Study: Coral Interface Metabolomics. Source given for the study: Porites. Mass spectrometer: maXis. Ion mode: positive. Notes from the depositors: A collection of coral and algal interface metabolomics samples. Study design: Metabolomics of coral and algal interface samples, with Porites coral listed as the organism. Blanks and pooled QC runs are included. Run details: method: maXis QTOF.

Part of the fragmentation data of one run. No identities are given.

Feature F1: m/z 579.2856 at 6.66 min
81.0554 9.4, 109.0511 9.4, 183.0904 10.6, 201.1219 10.0, 246.0665 9.6, 253.9653 9.6, 258.2792 10.5, 270.3037 9.4, 290.1979 10.6, 301.1360 100.0, 302.1380 13.0, 313.2654 10.0, 353.2677 10.3, 354.2657 14.4, 370.1833 9.6, 411.0284 10.5, 419.1689 10.2, 447.3050 10.3

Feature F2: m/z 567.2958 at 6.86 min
83.0328 7.3, 131.0606 5.9, 141.0463 6.5, 174.0065 8.6, 193.1122 6.4, 251.0876 6.5, 273.1056 7.0, 299.1006 6.2, 308.7554 6.3, 421.2369 11.1, 446.3011 6.7, 461.0222 6.8, 479.2397 8.5, 493.2648 6.9, 494.2673 9.0, 495.2638 9.6, 539.2531 5.9, 567.2968 100.0

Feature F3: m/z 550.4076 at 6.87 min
97.0547 11.1, 126.0344 10.9, 134.9767 10.7, 145.0919 12.2, 179.0672 13.7, 202.1581 11.1, 215.0336 12.2, 236.1427 74.5, 238.1515 13.0, 245.1010 11.6, 279.1107 11.6, 375.1108 10.5, 423.9118 11.8, 448.1465 14.8, 470.1151 11.1, 504.3124 11.6, 532.4025 22.5, 550.4086 100.0

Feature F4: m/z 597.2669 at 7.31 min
107.0742 14.7, 139.1284 15.3, 145.0860 16.4, 193.0953 14.0, 194.0966 14.9, 233.0100 14.2, 283.1454 13.8, 307.2234 14.0, 337.0925 13.8, 466.2347 25.4, 494.2718 19.5, 503.2540 16.2, 521.2510 16.0, 522.2507 25.4, 553.2808 100.0, 554.2864 48.4, 579.2547 31.3, 597.2654 25.4

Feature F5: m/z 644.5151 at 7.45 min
107.0751 13.8, 108.9939 12.0, 138.8964 12.4, 175.0200 11.3, 256.2598 16.9, 262.2483 83.1, 263.2468 20.9, 280.2650 24.5, 281.2677 14.0, 311.2505 11.6, 320.9519 12.4, 335.9051 11.5, 430.7450 12.4, 500.4822 100.0, 501.4788 89.6, 518.4913 81.1, 519.4897 58.9, 520.4973 24.4

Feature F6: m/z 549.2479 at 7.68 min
111.0418 16.8, 181.0787 13.8, 194.9926 23.1, 230.0883 14.6, 373.2122 32.6, 419.1857 15.8, 421.2500 15.4, 433.2090 15.4, 461.1904 15.0, 476.2177 16.6, 493.2703 19.8, 521.2570 60.1, 522.2678 17.6, 523.2723 13.8, 531.2345 14.2, 546.4092 24.9, 547.3350 17.8, 549.2492 100.0

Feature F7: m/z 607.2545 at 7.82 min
325.2074 94.5, 326.2114 29.6, 473.1925 11.4, 475.2086 15.7, 488.2296 18.7, 489.2374 12.6, 490.2257 11.1, 501.2150 12.5, 502.2362 19.8, 545.2263 44.1, 546.2206 38.6, 547.2313 77.9, 548.2382 48.3, 549.2465 24.5, 551.2499 13.9, 589.2512 12.8, 605.2381 81.3, 607.2507 100.0

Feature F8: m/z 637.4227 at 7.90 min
295.1621 8.0, 296.1682 3.1, 307.1888 2.7, 309.1778 3.5, 313.2109 2.6, 351.2308 3.0, 351.2839 3.5, 361.2162 2.6, 375.2339 3.0, 497.3026 4.5, 545.3558 3.1, 546.3692 2.5, 547.3575 2.5, 560.2290 2.8, 605.4016 2.5, 619.2603 3.6, 619.4119 2.8, 637.4238 100.0

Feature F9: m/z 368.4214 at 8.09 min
80.9301 6.8, 95.0710 11.6, 121.0581 9.1, 161.0456 10.6, 161.9905 10.6, 164.9142 14.5, 168.0297 7.9, 168.0710 11.2, 214.9868 9.5, 244.9825 13.2, 280.1143 7.0, 284.2952 7.7, 295.1631 10.8, 324.3298 7.9, 325.3258 9.1, 368.4236 100.0

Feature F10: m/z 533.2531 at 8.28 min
205.0600 21.7, 206.0890 21.7, 251.1130 28.5, 363.1708 27.3, 365.2968 27.3, 404.1983 23.6, 435.1922 22.9, 435.2488 26.2, 447.2146 43.1, 463.5398 24.0, 475.2524 23.2, 501.6111 24.7, 507.2717 34.4, 508.2353 24.0, 508.2711 32.2, 515.2412 100.0, 516.2387 45.3, 533.2509 54.7

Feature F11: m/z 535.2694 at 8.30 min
213.0938 2.2, 420.1794 2.2, 433.2045 5.2, 434.1975 2.6, 434.2452 3.8, 435.2537 8.8, 436.2551 3.6, 447.2138 8.1, 448.2232 3.4, 463.2370 3.2, 463.2871 2.8, 497.2762 2.6, 505.2952 2.2, 507.2725 12.5, 508.2784 5.7, 515.2420 4.1, 533.2531 2.7, 535.2704 100.0

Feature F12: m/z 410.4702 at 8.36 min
98.9710 9.8, 109.0542 11.9, 109.0886 9.3, 112.9881 9.2, 148.0006 7.6, 150.0416 8.3, 154.9984 7.1, 159.0388 8.0, 175.1255 7.3, 186.2160 8.0, 199.1619 11.5, 204.1074 11.0, 229.1454 7.1, 268.0340 9.3, 269.0928 8.0, 352.1610 8.7, 353.2959 9.7, 410.4701 100.0

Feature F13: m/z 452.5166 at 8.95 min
80.9338 10.2, 123.0658 12.9, 157.0943 16.2, 184.8822 15.1, 185.0298 10.4, 185.8771 14.9, 187.0688 12.9, 201.0150 9.9, 211.0874 13.3, 225.0981 11.5, 231.0664 10.4, 251.0373 11.3, 307.1682 15.8, 329.1524 10.6, 337.0907 10.6, 415.2747 9.9, 448.4918 11.7, 452.5186 100.0

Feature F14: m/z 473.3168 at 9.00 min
88.0656 10.6, 132.0848 11.7, 176.9563 10.2, 191.0765 10.4, 200.8491 10.6, 249.0661 12.4, 250.0702 9.0, 251.0378 9.9, 251.0850 10.0, 253.1936 8.6, 305.1277 100.0, 306.1252 14.3, 311.2060 10.0, 361.1899 50.9, 362.1961 18.3, 362.2491 13.8, 389.3116 9.7, 403.2084 10.0

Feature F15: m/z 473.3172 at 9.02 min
115.9533 10.5, 175.0284 9.1, 179.0542 8.9, 196.1382 10.3, 202.0510 9.1, 242.8409 9.9, 243.1973 15.3, 249.0645 37.1, 253.8930 8.6, 273.1815 8.3, 295.1400 12.0, 305.1268 67.6, 338.2272 10.6, 360.9297 9.6, 361.1924 100.0, 362.1888 20.9, 413.2660 14.3, 473.3151 14.0

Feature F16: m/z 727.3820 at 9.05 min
66.0846 5.4, 133.0804 5.1, 149.0547 4.7, 168.0713 5.6, 191.0213 4.9, 204.1417 5.5, 295.1159 5.4, 337.1022 100.0, 338.1057 13.1, 339.1107 10.1, 349.9377 5.1, 354.9122 4.8, 371.1604 5.2, 372.1678 5.2, 381.3335 7.5, 413.2614 7.9, 449.2881 5.4, 539.1474 4.9

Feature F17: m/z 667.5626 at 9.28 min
82.0556 15.4, 119.0759 13.6, 195.0009 15.8, 234.2159 100.0, 235.2254 29.9, 252.2277 25.9, 308.2229 24.8, 327.0891 15.2, 337.1033 71.4, 338.1061 20.4, 438.2496 14.7, 489.2841 19.8, 493.3201 16.7, 503.7994 13.6, 593.3274 15.2, 607.2986 13.6, 633.5392 14.3, 667.5654 16.5

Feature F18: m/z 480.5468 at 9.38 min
48.0416 10.9, 167.0427 11.1, 184.0328 12.5, 196.8595 11.1, 200.8542 11.8, 203.9993 11.1, 223.0831 10.0, 242.8403 9.6, 242.8620 12.9, 255.0721 10.0, 256.0286 11.8, 292.1484 9.1, 303.1086 11.1, 337.1041 14.7, 340.3721 10.7, 379.2762 9.2, 478.5346 10.3, 480.5492 100.0

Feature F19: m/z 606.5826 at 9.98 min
91.0437 17.6, 105.0571 15.2, 123.0327 24.4, 127.0474 15.9, 138.8999 16.2, 172.9696 16.2, 186.1129 16.2, 186.8921 17.2, 208.8865 17.4, 249.1321 18.1, 250.2504 30.0, 254.8247 16.9, 262.2515 100.0, 263.2534 15.5, 280.2566 22.7, 284.9930 17.9, 360.9442 15.5, 591.0903 15.7

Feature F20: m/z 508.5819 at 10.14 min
85.0835 10.1, 119.0759 7.9, 143.9295 7.7, 158.0000 8.7, 184.8782 15.3, 188.0161 8.1, 207.0546 9.1, 227.0587 7.3, 256.2990 7.3, 270.3095 17.0, 312.1422 8.4, 331.6599 7.4, 344.9019 10.8, 364.7876 10.3, 365.1293 8.1, 366.1329 8.1, 417.1205 7.4, 508.5818 100.0

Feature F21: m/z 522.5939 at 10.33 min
107.0515 10.9, 151.0976 16.0, 184.9889 11.3, 193.7700 12.7, 218.0933 10.5, 238.1911 15.4, 242.2674 10.7, 250.2469 11.7, 270.2741 21.5, 296.1953 12.1, 298.2344 12.5, 299.3408 11.9, 363.2057 11.1, 382.1578 10.7, 406.0820 10.9, 490.2334 12.7, 520.5793 26.8, 522.5957 100.0

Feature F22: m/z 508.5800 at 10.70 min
104.9924 16.7, 136.0289 43.5, 142.9322 23.7, 147.0102 16.5, 177.0619 15.8, 207.0634 16.0, 218.0939 14.6, 226.2479 15.3, 248.1604 28.2, 249.1588 16.3, 271.3118 17.5, 277.1251 14.4, 283.1606 16.3, 287.1673 14.6, 288.1229 15.1, 329.1346 14.6, 492.5083 16.0, 508.5803 100.0

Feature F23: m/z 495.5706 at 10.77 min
143.0155 48.2, 147.0014 50.0, 176.0637 71.4, 185.8775 53.6, 203.0641 47.3, 204.1420 49.1, 226.1227 51.8, 228.0910 55.3, 256.2592 50.0, 263.1525 50.9, 265.1039 47.3, 267.1177 50.0, 270.3014 56.2, 381.2234 50.9, 383.4584 47.3, 459.1941 59.8, 460.8227 47.3, 495.5724 100.0

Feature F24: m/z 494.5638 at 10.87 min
87.9648 13.1, 109.0917 15.7, 119.0717 13.8, 123.0307 11.6, 139.0608 13.8, 147.0012 11.4, 147.0301 12.3, 177.0435 12.7, 223.0925 13.8, 228.2288 12.5, 233.0228 11.2, 249.0070 11.2, 256.2582 25.0, 256.8123 14.0, 270.2782 14.2, 279.1874 14.0, 365.1680 11.9, 494.5662 100.0

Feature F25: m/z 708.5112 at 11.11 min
78.0885 7.8, 166.1209 8.8, 248.0855 8.5, 303.1195 8.5, 332.1710 8.1, 337.0289 9.5, 439.2005 17.1, 495.2654 41.4, 496.2671 16.5, 551.3312 94.1, 552.3304 17.1, 607.3928 100.0, 608.3899 46.0, 609.3953 19.3, 663.4533 72.8, 664.4584 38.4, 665.4600 11.1, 708.5086 10.5

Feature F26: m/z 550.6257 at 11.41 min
82.9312 16.7, 124.0688 10.6, 146.9958 10.8, 176.0547 11.3, 190.0904 14.8, 196.8843 13.0, 202.0332 12.0, 216.9175 10.8, 219.0571 11.8, 225.0408 13.6, 226.2472 11.1, 233.0189 11.0, 254.8114 10.8, 270.2766 11.0, 373.1451 11.0, 489.3443 14.1, 547.3602 10.8, 550.6259 100.0

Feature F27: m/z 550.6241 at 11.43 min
80.9353 9.3, 95.0708 10.7, 104.9941 12.6, 109.0560 11.2, 109.0883 9.3, 125.1117 8.7, 204.0329 9.3, 204.0528 9.3, 204.9767 9.5, 247.2398 8.7, 254.0566 11.0, 254.8308 8.8, 254.8810 10.7, 305.9316 10.3, 309.1527 9.5, 438.2231 9.5, 536.5346 13.6, 550.6239 100.0

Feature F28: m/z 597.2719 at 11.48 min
80.9338 9.5, 95.8831 10.0, 102.9974 9.5, 133.1010 8.6, 142.9287 33.8, 146.0938 9.0, 164.9126 100.0, 166.9075 14.0, 176.0607 11.4, 182.9427 9.7, 203.9258 8.4, 233.0206 14.0, 298.9082 9.3, 310.3189 8.6, 328.3307 8.6, 431.0882 8.6, 521.3190 9.8, 594.5430 9.4

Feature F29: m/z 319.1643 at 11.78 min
80.9553 14.9, 82.9314 14.2, 131.0515 10.8, 199.0946 16.5, 212.0300 12.0, 213.1079 24.8, 214.1090 9.9, 222.0839 12.0, 237.1081 41.3, 238.1056 14.0, 251.1255 15.3, 253.1141 12.9, 267.1853 13.5, 274.1414 11.1, 278.1630 13.1, 302.1268 16.2, 317.2026 16.9, 319.1630 100.0

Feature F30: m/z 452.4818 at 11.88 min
83.0747 14.6, 88.0657 19.7, 103.0662 14.8, 107.9631 18.9, 149.0063 14.6, 162.0454 15.1, 200.1940 27.1, 207.9687 15.9, 211.0850 15.1, 243.2750 15.1, 256.2597 15.6, 257.2620 15.1, 273.0603 16.1, 321.8227 15.9, 338.1471 15.1, 379.6802 15.6, 407.2462 17.4, 452.4842 100.0

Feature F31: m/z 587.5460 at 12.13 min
97.0487 10.5, 133.0800 13.6, 147.0007 13.4, 163.0421 10.7, 170.9905 12.6, 178.1185 10.3, 181.0703 12.5, 196.8538 10.9, 200.8512 11.7, 214.9021 11.5, 233.9060 10.9, 236.1154 10.5, 237.1031 10.9, 332.8333 10.3, 459.3284 24.3, 460.3202 11.5, 585.5541 18.2, 587.5427 100.0

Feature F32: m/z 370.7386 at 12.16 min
90.9658 25.4, 123.0302 21.4, 123.0721 26.8, 134.9880 22.0, 135.1058 22.0, 140.8926 21.0, 169.0283 20.3, 182.0802 20.7, 230.1280 22.7, 240.1277 21.4, 254.8136 29.8, 258.2693 24.1, 310.1711 20.7, 313.1751 22.0, 324.3201 66.5, 325.3330 38.6, 368.2196 22.7, 368.4200 100.0

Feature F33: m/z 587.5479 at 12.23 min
80.9332 15.8, 95.0788 13.5, 146.1489 15.8, 162.9941 13.5, 192.9022 17.5, 196.8571 22.8, 216.9218 24.5, 256.8175 32.2, 258.8195 14.5, 272.9576 14.5, 282.2826 26.1, 353.1799 13.3, 403.2512 13.0, 459.3277 14.0, 460.3109 13.8, 471.2707 14.0, 551.4661 13.5, 587.5472 100.0

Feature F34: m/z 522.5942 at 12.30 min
115.1026 13.0, 131.0014 14.2, 147.0034 31.0, 167.0340 14.2, 168.0247 16.5, 208.8864 13.0, 219.1282 13.0, 230.9786 14.7, 264.8507 14.0, 273.1416 13.5, 295.2999 14.7, 298.3412 15.2, 376.0044 13.0, 423.3757 16.2, 503.9909 15.2, 519.5408 13.7, 520.2933 16.7, 522.5919 100.0

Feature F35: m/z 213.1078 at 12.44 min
102.0212 10.2, 108.0580 10.4, 111.0775 10.9, 121.0737 12.1, 131.0516 10.4, 132.0572 10.2, 141.0252 11.7, 145.0648 13.0, 146.0746 10.0, 155.0554 11.7, 165.0668 14.2, 171.0742 12.5, 172.0794 10.9, 173.0858 11.1, 174.0971 22.3, 185.0704 10.6, 199.0975 11.1, 213.1078 100.0

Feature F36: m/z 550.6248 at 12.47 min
80.9373 14.4, 121.0887 9.9, 131.0673 11.4, 151.0024 10.7, 159.1064 9.8, 169.0233 10.6, 189.0369 10.7, 208.8834 10.4, 211.0323 11.7, 233.0239 10.9, 254.8181 12.2, 262.2494 12.5, 333.1891 10.6, 344.1194 10.3, 425.0909 9.9, 453.9383 10.7, 494.2293 10.9, 550.6279 100.0

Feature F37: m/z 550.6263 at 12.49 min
147.0050 12.4, 162.9885 12.2, 197.0833 12.0, 199.0838 13.2, 202.0314 13.6, 218.9184 14.7, 226.9448 12.0, 228.2561 14.9, 231.0487 13.0, 233.0185 13.2, 253.9280 25.9, 254.2897 12.6, 258.8106 18.7, 427.1933 14.1, 464.5063 13.2, 481.2976 17.9, 491.3053 13.9, 550.6295 100.0

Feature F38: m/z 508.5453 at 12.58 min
97.0883 6.8, 126.9626 7.5, 151.0005 7.3, 169.1920 8.7, 176.0558 8.8, 206.8922 10.2, 248.0922 8.1, 256.2618 17.6, 267.9469 7.0, 281.0876 8.2, 284.3466 7.4, 317.2105 7.3, 326.0661 7.3, 381.1730 7.9, 426.1999 7.4, 450.1363 7.8, 453.2034 7.1, 508.5461 100.0

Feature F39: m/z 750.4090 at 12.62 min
199.0105 12.2, 255.1186 11.8, 272.7937 12.2, 337.1107 11.8, 340.9045 11.3, 372.7383 13.3, 430.6962 12.5, 432.6786 11.4, 502.6578 11.8, 510.5583 21.0, 575.2019 11.3, 577.4114 12.7, 635.2866 11.8, 709.3788 100.0, 710.3857 46.7, 711.3808 72.3, 712.3840 24.5, 712.4728 13.6

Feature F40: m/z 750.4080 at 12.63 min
107.9547 5.6, 230.1279 6.1, 233.0138 5.7, 251.9613 5.8, 278.9152 6.2, 299.1836 5.8, 355.9431 5.8, 358.7539 6.4, 383.9448 5.7, 430.7041 6.8, 630.9160 5.8, 689.5523 6.3, 709.3824 100.0, 709.4825 8.0, 710.3794 30.1, 711.3854 41.6, 712.3853 12.3, 713.3885 7.3

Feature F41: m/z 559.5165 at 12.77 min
96.9098 13.4, 123.1164 16.2, 134.9928 12.9, 138.9059 13.6, 140.8928 20.1, 152.1111 13.2, 180.8806 13.2, 195.9624 15.5, 198.8533 12.9, 256.8163 26.6, 258.8175 14.3, 267.0974 13.4, 323.0782 12.7, 385.2266 15.0, 386.1284 13.9, 443.2563 12.9, 557.4857 14.8, 559.5136 100.0

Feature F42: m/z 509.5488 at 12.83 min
80.9346 40.3, 99.0689 33.7, 107.9526 60.7, 124.0759 38.1, 125.0655 33.7, 134.9954 36.5, 161.0081 34.2, 174.0330 49.7, 191.0131 37.6, 217.0777 32.0, 254.8241 36.5, 267.1271 34.8, 268.1157 32.6, 334.1958 33.1, 340.9525 38.7, 351.1735 38.7, 389.1348 32.0, 509.5516 100.0

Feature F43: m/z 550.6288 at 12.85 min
82.9315 15.2, 109.0876 15.2, 123.0306 20.5, 140.8978 14.6, 147.0071 25.9, 158.9563 23.2, 162.9898 22.0, 198.8536 19.6, 203.0497 14.9, 214.0207 15.5, 215.9970 17.9, 216.9192 18.5, 256.8122 15.2, 261.0635 20.2, 293.1590 18.2, 297.0006 15.2, 298.3382 18.2, 550.6306 100.0

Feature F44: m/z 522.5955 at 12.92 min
87.9647 20.7, 96.9059 20.4, 133.0688 18.6, 134.9998 20.7, 140.8953 16.2, 141.0463 17.1, 198.8514 19.8, 228.1324 17.7, 233.0255 19.8, 256.8167 15.3, 270.2746 16.2, 277.1050 15.3, 298.7397 18.0, 352.0863 16.2, 366.3575 16.2, 423.0078 17.7, 439.8448 15.9, 522.5925 100.0
